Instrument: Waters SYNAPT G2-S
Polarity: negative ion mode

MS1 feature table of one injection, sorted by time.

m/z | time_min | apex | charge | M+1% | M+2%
808.551 | 12.13 | 6.6e2 | - | - | -
911.562 | 12.13 | 6.5e2 | 1 | 60 | -
869.530 | 12.13 | 6.0e2 | - | - | -
769.502 | 12.13 | 5.9e2 | - | - | -
798.434 | 12.13 | 5.6e2 | - | - | -
843.517 | 12.13 | 5.2e2 | - | - | -
684.602 | 12.13 | 5.1e2 | - | - | -
901.543 | 12.13 | 4.8e2 | - | - | -
821.425 | 12.13 | 4.6e2 | - | - | -
744.493 | 12.13 | 4.5e2 | - | - | -
894.493 | 12.13 | 4.4e2 | - | - | -
874.542 | 12.13 | 4.4e2 | - | - | -
114.934 | 12.13 | 4.3e2 | - | - | -
780.587 | 12.14 | 4.3e3 | 1 | 47 | 11
774.538 | 12.14 | 4.2e3 | 1 | 69 | -
698.511 | 12.14 | 3.7e3 | 1 | 39 | -
792.550 | 12.14 | 2.8e3 | 1 | 42 | -
700.525 | 12.14 | 2.6e3 | 1 | 36 | -
804.585 | 12.14 | 2.6e3 | - | - | -
726.540 | 12.14 | 2.0e3 | 1 | 40 | -
828.499 | 12.14 | 1.7e3 | 1 | 44 | -
702.541 | 12.14 | 1.6e3 | 1 | 35 | -
806.600 | 12.14 | 1.4e3 | 1 | 45 | -
846.512 | 12.14 | 1.4e3 | 1 | 56 | -
745.500 | 12.14 | 1.3e3 | - | - | -
884.535 | 12.14 | 1.3e3 | - | - | -
870.501 | 12.14 | 1.3e3 | - | - | -
656.574 | 12.14 | 1.3e3 | 1 | 44 | 36
818.510 | 12.14 | 1.2e3 | - | - | -
450.262 | 12.14 | 1.1e3 | - | - | -
279.233 | 12.14 | 1.0e3 | 1 | 27 | -
812.507 | 12.14 | 9.9e2 | - | - | -
830.514 | 12.14 | 9.9e2 | 1 | 62 | 59
452.278 | 12.14 | 9.8e2 | - | - | -
712.488 | 12.14 | 8.5e2 | 1 | 41 | -
794.504 | 12.14 | 8.4e2 | - | - | -
464.313 | 12.14 | 8.4e2 | - | - | -
730.537 | 12.14 | 7.8e2 | 1 | 34 | -
824.536 | 12.14 | 7.6e2 | - | - | -
905.665 | 12.14 | 7.2e2 | 1 | 56 | -
662.475 | 12.14 | 7.0e2 | - | - | -
800.592 | 12.14 | 6.4e2 | - | - | -
506.324 | 12.14 | 6.3e2 | - | - | -
728.522 | 12.14 | 6.1e2 | 1 | 44 | -
889.675 | 12.14 | 6.1e2 | - | - | -
700.598 | 12.14 | 5.7e2 | 1 | 47 | -
799.545 | 12.14 | 5.7e2 | - | - | -
786.503 | 12.14 | 5.7e2 | - | - | -
810.488 | 12.14 | 5.4e2 | - | - | -
323.332 | 12.14 | 4.7e2 | - | - | -
588.366 | 12.14 | 4.6e2 | - | - | -
845.538 | 12.14 | 4.4e2 | - | - | -
794.567 | 12.16 | 3.4e3 | 1 | 41 | 21
836.535 | 12.16 | 3.2e3 | 1 | 30 | -
811.529 | 12.16 | 2.8e3 | - | - | -
740.520 | 12.16 | 2.8e3 | 1 | 54 | -
728.557 | 12.16 | 2.7e3 | 1 | 37 | -
714.506 | 12.16 | 1.5e3 | 1 | 65 | -
808.510 | 12.16 | 1.2e3 | 1 | 69 | -
821.528 | 12.16 | 1.2e3 | 1 | 66 | 28
117.929 | 12.16 | 1.1e3 | - | - | -
564.403 | 12.16 | 9.7e2 | - | - | -
824.452 | 12.16 | 9.6e2 | 1 | 75 | -
807.519 | 12.16 | 9.4e2 | - | - | -
327.232 | 12.16 | 8.9e2 | - | - | -
797.530 | 12.16 | 8.5e2 | - | - | -
871.527 | 12.16 | 8.4e2 | - | - | -
760.489 | 12.16 | 8.2e2 | 1 | 37 | -
829.499 | 12.16 | 7.7e2 | - | - | -
301.218 | 12.16 | 7.6e2 | - | - | -
854.512 | 12.16 | 7.5e2 | - | - | -
770.497 | 12.16 | 6.8e2 | - | - | -
714.541 | 12.16 | 6.7e2 | 1 | 45 | -
850.556 | 12.16 | 6.5e2 | - | - | -
848.543 | 12.16 | 6.5e2 | - | - | -
688.491 | 12.16 | 6.3e2 | - | - | -
672.495 | 12.16 | 6.0e2 | - | - | -
782.503 | 12.16 | 5.9e2 | 1 | 74 | -
795.534 | 12.16 | 5.7e2 | - | - | -
798.544 | 12.16 | 5.5e2 | - | - | -
876.592 | 12.16 | 5.3e2 | - | - | -
874.467 | 12.16 | 5.1e2 | 1 | 70 | -
856.526 | 12.16 | 5.0e2 | - | - | -
869.513 | 12.16 | 4.9e2 | - | - | -
735.515 | 12.16 | 4.5e2 | - | - | -
802.475 | 12.16 | 4.5e2 | - | - | -
844.476 | 12.18 | 3.1e3 | - | - | -
600.202 | 12.18 | 2.1e3 | - | - | -
868.522 | 12.18 | 1.1e3 | - | - | -
798.530 | 12.18 | 9.2e2 | - | - | -
624.202 | 12.18 | 7.5e2 | 1 | 44 | -
503.299 | 12.18 | 6.6e2 | - | - | -
910.557 | 12.18 | 6.2e2 | - | - | -
771.502 | 12.18 | 5.8e2 | - | - | -
849.533 | 12.18 | 5.1e2 | - | - | -
731.491 | 12.18 | 4.7e2 | - | - | -
718.474 | 12.18 | 4.6e2 | - | - | -
611.462 | 12.18 | 4.3e2 | - | - | -
870.483 | 12.18 | 4.3e2 | - | - | -
694.480 | 12.19 | 1.2e3 | 1 | 54 | -
480.310 | 12.19 | 6.0e2 | - | - | -
696.495 | 12.19 | 5.4e2 | - | - | -
791.483 | 12.19 | 4.9e2 | - | - | -
820.583 | 12.19 | 4.3e2 | - | - | -
765.558 | 12.19 | 4.2e2 | - | - | -
578.224 | 12.21 | 4.5e2 | - | - | -
508.339 | 12.21 | 4.2e2 | - | - | -
758.524 | 12.23 | 4.4e2 | - | - | -
802.555 | 12.25 | 7.4e2 | - | - | -
888.565 | 12.25 | 5.2e2 | - | - | -
842.511 | 12.25 | 4.3e2 | - | - | -
724.502 | 12.26 | 4.8e2 | - | - | -
832.478 | 12.31 | 4.4e2 | - | - | -
732.561 | 12.33 | 3.3e3 | 1 | 33 | -
269.249 | 12.33 | 2.0e3 | - | - | -
425.363 | 12.33 | 1.7e3 | 1 | 23 | -
333.279 | 12.33 | 1.1e3 | - | - | -
795.559 | 12.33 | 9.9e2 | 1 | 51 | -
828.489 | 12.33 | 4.8e2 | - | - | -
832.492 | 12.34 | 7.2e2 | - | - | -
295.264 | 12.36 | 7.7e2 | - | - | -
760.591 | 12.36 | 5.1e2 | 1 | 63 | -
796.584 | 12.36 | 4.4e2 | - | - | -
423.348 | 12.39 | 2.6e3 | 1 | 33 | -
307.264 | 12.39 | 1.2e3 | - | - | -
523.271 | 12.39 | 5.3e2 | - | - | -
363.326 | 12.41 | 5.0e2 | - | - | -
381.336 | 12.43 | 1.1e3 | 1 | 22 | -
337.311 | 12.43 | 8.8e2 | - | - | -
165.979 | 12.43 | 4.8e2 | - | - | -
355.322 | 12.45 | 2.5e3 | 1 | 27 | -
478.330 | 12.45 | 1.5e3 | 1 | 39 | -
497.257 | 12.45 | 5.3e2 | - | - | -
520.373 | 12.45 | 5.3e2 | - | - | -
884.536 | 12.45 | 4.2e2 | - | - | -
297.244 | 12.47 | 8.5e2 | - | - | -
762.505 | 12.49 | 1.2e3 | - | - | -
772.524 | 12.49 | 6.7e2 | - | - | -
797.525 | 12.49 | 4.3e2 | - | - | -
502.280 | 12.51 | 9.5e2 | - | - | -
546.391 | 12.51 | 4.7e2 | - | - | -
760.488 | 12.51 | 4.3e2 | - | - | -
636.429 | 12.53 | 1.8e3 | 1 | 51 | 16
802.563 | 12.53 | 1.1e3 | 1 | 33 | -
723.490 | 12.53 | 6.6e2 | 1 | 71 | -
830.598 | 12.54 | 8.3e2 | - | - | -
599.502 | 12.54 | 6.8e2 | - | - | -
737.493 | 12.54 | 5.6e2 | - | - | -
806.583 | 12.54 | 5.4e2 | - | - | -
295.158 | 12.54 | 4.6e2 | - | - | -
502.295 | 12.56 | 1.3e3 | - | - | -
736.531 | 12.58 | 5.3e2 | - | - | -
600.510 | 12.58 | 5.1e2 | - | - | -
341.269 | 12.59 | 8.8e2 | - | - | -
590.494 | 12.59 | 6.7e2 | - | - | -
802.554 | 12.61 | 9.5e2 | - | - | -
746.550 | 12.66 | 4.8e2 | - | - | -
827.562 | 12.66 | 4.7e2 | - | - | -
852.482 | 12.67 | 1.0e3 | - | - | -
866.462 | 12.67 | 5.7e2 | 1 | 71 | -
804.561 | 12.67 | 5.5e2 | - | - | -
353.306 | 12.69 | 1.3e3 | - | - | -
600.519 | 12.69 | 8.3e2 | - | - | -
712.488 | 12.69 | 6.3e2 | 1 | 65 | -
772.584 | 12.69 | 6.1e2 | 1 | 38 | -
818.502 | 12.69 | 5.7e2 | - | - | -
772.511 | 12.69 | 5.5e2 | - | - | -
480.300 | 12.69 | 5.3e2 | - | - | -
608.525 | 12.69 | 5.1e2 | - | - | -
554.515 | 12.69 | 4.4e2 | - | - | -
528.308 | 12.71 | 4.2e3 | - | - | -
724.525 | 12.71 | 3.4e3 | - | - | -
780.587 | 12.71 | 2.9e3 | 1 | 58 | 16
816.655 | 12.71 | 2.7e3 | 1 | 41 | 18
723.513 | 12.71 | 2.6e3 | - | - | -
767.540 | 12.71 | 2.5e3 | - | - | -
794.568 | 12.71 | 2.1e3 | 1 | 62 | -
728.557 | 12.71 | 2.1e3 | 1 | 43 | 17
779.574 | 12.71 | 2.1e3 | - | - | -
804.584 | 12.71 | 2.0e3 | - | - | -
694.634 | 12.71 | 1.8e3 | 1 | 39 | -
714.506 | 12.71 | 1.7e3 | 1 | 52 | -
409.311 | 12.71 | 1.5e3 | - | - | -
720.494 | 12.71 | 1.4e3 | 1 | 59 | -
844.685 | 12.71 | 1.4e3 | 1 | 55 | 15
862.657 | 12.71 | 1.4e3 | 1 | 44 | -
700.526 | 12.71 | 1.4e3 | 1 | 53 | -
786.504 | 12.71 | 1.3e3 | 1 | 64 | -
626.571 | 12.71 | 1.3e3 | - | - | -
736.524 | 12.71 | 1.1e3 | - | - | -
450.262 | 12.71 | 1.1e3 | 1 | 25 | -
702.544 | 12.71 | 9.7e2 | 1 | 36 | -
341.270 | 12.71 | 9.7e2 | - | - | -
865.500 | 12.71 | 9.7e2 | - | - | -
763.510 | 12.71 | 9.2e2 | - | - | -
799.585 | 12.71 | 8.9e2 | 1 | 64 | -
760.527 | 12.71 | 8.7e2 | 1 | 62 | -
883.532 | 12.71 | 8.2e2 | - | - | -
890.691 | 12.71 | 7.7e2 | 1 | 55 | -
867.514 | 12.71 | 7.4e2 | - | - | -
452.278 | 12.71 | 6.7e2 | - | - | -
566.477 | 12.71 | 6.6e2 | - | - | -
520.377 | 12.71 | 6.4e2 | 1 | 44 | -
337.206 | 12.71 | 6.1e2 | - | - | -
708.496 | 12.71 | 5.8e2 | 1 | 47 | -
672.496 | 12.71 | 5.8e2 | - | - | -
841.501 | 12.71 | 5.6e2 | - | - | -
812.534 | 12.71 | 5.5e2 | - | - | -
830.516 | 12.71 | 5.4e2 | - | - | -
666.601 | 12.71 | 5.3e2 | - | - | -
734.511 | 12.71 | 5.2e2 | - | - | -
854.494 | 12.71 | 5.1e2 | - | - | -
880.653 | 12.71 | 5.1e2 | 1 | 51 | -
879.651 | 12.71 | 5.0e2 | - | - | -
850.450 | 12.71 | 4.9e2 | - | - | -
715.500 | 12.71 | 4.8e2 | - | - | -
662.475 | 12.71 | 4.8e2 | 1 | 49 | -
534.355 | 12.71 | 4.8e2 | - | - | -
719.456 | 12.71 | 4.7e2 | 1 | 46 | -
477.246 | 12.71 | 4.5e2 | - | - | -
758.532 | 12.71 | 4.3e2 | - | - | -
769.556 | 12.73 | 3.7e3 | 1 | 72 | 26
479.297 | 12.73 | 2.8e3 | 1 | 25 | -
740.521 | 12.73 | 2.4e3 | 1 | 46 | -
792.548 | 12.73 | 2.2e3 | 1 | 29 | -
764.521 | 12.73 | 1.9e3 | - | - | -
694.480 | 12.73 | 1.8e3 | 1 | 50 | 28
477.281 | 12.73 | 1.7e3 | - | - | -
726.540 | 12.73 | 1.4e3 | 1 | 48 | -
773.531 | 12.73 | 1.4e3 | - | - | -
684.607 | 12.73 | 9.3e2 | 1 | 66 | 52
738.506 | 12.73 | 9.3e2 | - | - | -
730.538 | 12.73 | 8.6e2 | 1 | 28 | -
745.501 | 12.73 | 8.4e2 | - | - | -
833.522 | 12.73 | 7.1e2 | - | - | -
832.535 | 12.73 | 6.9e2 | - | - | -
699.514 | 12.73 | 6.7e2 | - | - | -
851.464 | 12.73 | 6.7e2 | - | - | -
852.631 | 12.73 | 6.4e2 | - | - | -
506.324 | 12.73 | 6.4e2 | - | - | -
852.472 | 12.73 | 6.2e2 | - | - | -
304.236 | 12.73 | 6.2e2 | - | - | -
869.494 | 12.73 | 5.7e2 | - | - | -
818.573 | 12.73 | 5.7e2 | 1 | 55 | -
821.531 | 12.73 | 5.6e2 | 1 | 59 | 38
764.557 | 12.73 | 5.6e2 | - | - | -
858.521 | 12.73 | 5.1e2 | 1 | 55 | -
711.629 | 12.73 | 4.6e2 | - | - | -
807.611 | 12.73 | 4.5e2 | - | - | -
301.217 | 12.73 | 4.2e2 | - | - | -
828.496 | 12.74 | 8.8e2 | - | - | -
786.495 | 12.74 | 8.5e2 | - | - | -
848.531 | 12.74 | 5.6e2 | 1 | 33 | -
880.662 | 12.74 | 4.8e2 | 1 | 54 | -
752.522 | 12.74 | 4.8e2 | - | - | -
879.505 | 12.74 | 4.3e2 | - | - | -
379.320 | 12.76 | 6.8e2 | - | - | -
799.598 | 12.76 | 4.5e2 | - | - | -
804.594 | 12.78 | 8.1e2 | - | - | -
602.210 | 12.78 | 4.9e2 | - | - | -
816.448 | 12.79 | 7.8e2 | - | - | -
341.004 | 12.79 | 4.2e2 | - | - | -
359.152 | 12.81 | 1.2e3 | - | - | -
427.216 | 12.81 | 9.1e2 | - | - | -
833.509 | 12.84 | 5.0e2 | - | - | -
770.568 | 12.86 | 1.3e3 | - | - | -
804.574 | 12.86 | 1.1e3 | - | - | -
762.508 | 12.86 | 7.5e2 | - | - | -
139.930 | 12.86 | 4.6e2 | - | - | -
610.540 | 12.87 | 1.5e3 | 1 | 42 | -
600.511 | 12.87 | 9.6e2 | - | - | -
720.499 | 12.87 | 6.6e2 | - | - | -
868.472 | 12.91 | 7.7e2 | - | - | -
353.201 | 12.91 | 4.4e2 | - | - | -
854.586 | 12.91 | 4.3e2 | - | - | -
878.497 | 12.93 | 8.0e2 | - | - | -
723.522 | 12.93 | 5.1e2 | - | - | -
255.233 | 12.94 | 1.4e3 | - | - | -
803.557 | 12.96 | 5.4e2 | - | - | -
832.609 | 12.96 | 5.3e2 | - | - | -
568.493 | 12.96 | 4.7e2 | - | - | -
588.475 | 12.99 | 1.0e3 | 1 | 35 | 23
552.499 | 12.99 | 9.7e2 | 1 | 37 | -
806.595 | 12.99 | 6.8e2 | - | - | -
695.471 | 12.99 | 4.3e2 | 1 | 38 | -
483.278 | 13.02 | 1.6e3 | 1 | 23 | -
653.509 | 13.02 | 1.4e3 | 1 | 49 | -
474.288 | 13.02 | 5.6e2 | - | - | -
852.495 | 13.02 | 5.1e2 | - | - | -
828.574 | 13.02 | 4.8e2 | - | - | -
337.348 | 13.04 | 5.4e2 | - | - | -
749.511 | 13.04 | 4.8e2 | - | - | -
365.342 | 13.04 | 4.3e2 | - | - | -
890.466 | 13.06 | 9.1e2 | 1 | 52 | -
808.546 | 13.06 | 5.0e2 | - | - | -
695.483 | 13.06 | 4.4e2 | - | - | -
817.449 | 13.06 | 4.3e2 | - | - | -
508.340 | 13.07 | 7.9e2 | - | - | -
744.495 | 13.07 | 7.1e2 | - | - | -
812.513 | 13.07 | 6.8e2 | 1 | 34 | 47
789.513 | 13.07 | 4.6e2 | - | - | -
684.604 | 13.09 | 1.2e3 | - | - | -
503.292 | 13.09 | 9.1e2 | - | - | -
726.547 | 13.09 | 7.1e2 | - | - | -
754.565 | 13.09 | 7.0e2 | - | - | -
213.015 | 13.09 | 6.3e2 | - | - | -
729.565 | 13.09 | 5.8e2 | - | - | -
339.327 | 13.09 | 5.5e2 | - | - | -
797.530 | 13.09 | 4.4e2 | - | - | -
746.511 | 13.11 | 4.2e3 | - | - | -
772.526 | 13.11 | 1.5e3 | - | - | -
746.558 | 13.11 | 1.0e3 | - | - | -
844.487 | 13.11 | 7.8e2 | - | - | -
738.510 | 13.11 | 7.6e2 | - | - | -
165.980 | 13.11 | 6.8e2 | - | - | -
437.362 | 13.11 | 5.6e2 | - | - | -
775.554 | 13.11 | 5.4e2 | - | - | -
812.505 | 13.11 | 4.3e2 | - | - | -
806.600 | 13.13 | 6.7e2 | - | - | -
341.305 | 13.13 | 6.6e2 | - | - | -
787.515 | 13.13 | 4.5e2 | - | - | -
851.465 | 13.13 | 4.2e2 | - | - | -
534.355 | 13.14 | 4.5e2 | - | - | -
774.525 | 13.21 | 7.0e2 | 1 | 75 | -
869.486 | 13.21 | 4.4e2 | - | - | -
465.305 | 13.24 | 5.0e2 | - | - | -
605.374 | 13.24 | 4.4e2 | - | - | -
714.551 | 13.26 | 2.0e3 | 1 | 36 | 13
693.621 | 13.26 | 5.2e2 | - | - | -
878.493 | 13.26 | 5.2e2 | - | - | -
865.489 | 13.27 | 5.9e2 | 1 | 41 | -
760.556 | 13.31 | 1.1e3 | 1 | 57 | -
815.483 | 13.31 | 4.7e2 | - | - | -
684.588 | 13.31 | 4.7e2 | - | - | -
135.971 | 13.33 | 3.7e3 | - | - | -
411.347 | 13.33 | 1.9e3 | 1 | 40 | -
149.995 | 13.33 | 8.8e2 | - | - | -
248.973 | 13.33 | 6.6e2 | - | - | -
411.385 | 13.33 | 6.2e2 | - | - | -
369.337 | 13.34 | 7.2e2 | - | - | -
97.934 | 13.36 | 2.4e3 | - | - | -
139.930 | 13.36 | 2.0e3 | - | - | -
692.618 | 13.39 | 1.4e3 | - | - | -
714.505 | 13.39 | 9.4e2 | - | - | -
738.505 | 13.39 | 7.5e2 | - | - | -
876.481 | 13.41 | 4.1e3 | - | - | -
850.465 | 13.41 | 3.9e3 | 1 | 36 | -
473.282 | 13.41 | 3.6e3 | 1 | 33 | -
723.497 | 13.41 | 3.3e3 | 1 | 40 | -
852.483 | 13.41 | 3.2e3 | 1 | 55 | -
872.453 | 13.41 | 3.2e3 | - | - | -
868.477 | 13.41 | 2.7e3 | 1 | 63 | -
865.502 | 13.41 | 2.4e3 | 1 | 61 | -
878.502 | 13.41 | 2.4e3 | 1 | 89 | 107
794.510 | 13.41 | 2.3e3 | 1 | 49 | 36
100.934 | 13.41 | 2.2e3 | - | - | -
808.510 | 13.41 | 2.1e3 | 1 | 45 | -
118.927 | 13.41 | 2.0e3 | - | - | -
822.439 | 13.41 | 1.9e3 | 1 | 61 | -
773.532 | 13.41 | 1.8e3 | - | - | -
794.567 | 13.41 | 1.8e3 | - | - | -
866.462 | 13.41 | 1.7e3 | 1 | 38 | -
867.512 | 13.41 | 1.7e3 | - | - | -
463.288 | 13.41 | 1.6e3 | - | - | -
816.446 | 13.41 | 1.5e3 | 1 | 33 | -
419.257 | 13.41 | 1.5e3 | - | - | -
864.447 | 13.41 | 1.4e3 | - | - | -
814.430 | 13.41 | 1.4e3 | - | - | -
850.489 | 13.41 | 1.3e3 | - | - | -
828.484 | 13.41 | 1.3e3 | 1 | 46 | -
817.501 | 13.41 | 1.3e3 | 1 | 58 | -
682.590 | 13.41 | 1.3e3 | - | - | -
771.520 | 13.41 | 1.2e3 | - | - | -
819.516 | 13.41 | 1.1e3 | - | - | -
856.498 | 13.41 | 1.1e3 | - | - | -
838.429 | 13.41 | 1.1e3 | - | - | -
765.520 | 13.41 | 1.1e3 | - | - | -
824.451 | 13.41 | 1.0e3 | - | - | -
820.519 | 13.41 | 1.0e3 | - | - | -
100.926 | 13.41 | 1.0e3 | - | - | -
745.499 | 13.41 | 9.9e2 | - | - | -
820.564 | 13.41 | 9.4e2 | - | - | -
793.553 | 13.41 | 8.8e2 | - | - | -
814.471 | 13.41 | 8.0e2 | - | - | -
671.465 | 13.41 | 7.6e2 | - | - | -
762.511 | 13.41 | 6.8e2 | - | - | -
751.530 | 13.41 | 6.3e2 | - | - | -
905.517 | 13.41 | 6.0e2 | - | - | -
906.506 | 13.41 | 5.2e2 | - | - | -
782.495 | 13.41 | 4.9e2 | - | - | -
451.320 | 13.41 | 4.5e2 | - | - | -
876.501 | 13.42 | 4.3e3 | - | - | -
984.464 | 13.42 | 4.1e3 | - | - | -
277.184 | 13.42 | 3.9e3 | - | - | -
902.518 | 13.42 | 3.9e3 | - | - | -
291.200 | 13.42 | 3.3e3 | 1 | 18 | -
135.895 | 13.42 | 3.0e3 | - | - | -
628.233 | 13.42 | 3.0e3 | 1 | 30 | -
114.934 | 13.42 | 2.2e3 | - | - | -
926.518 | 13.42 | 1.7e3 | - | - | -
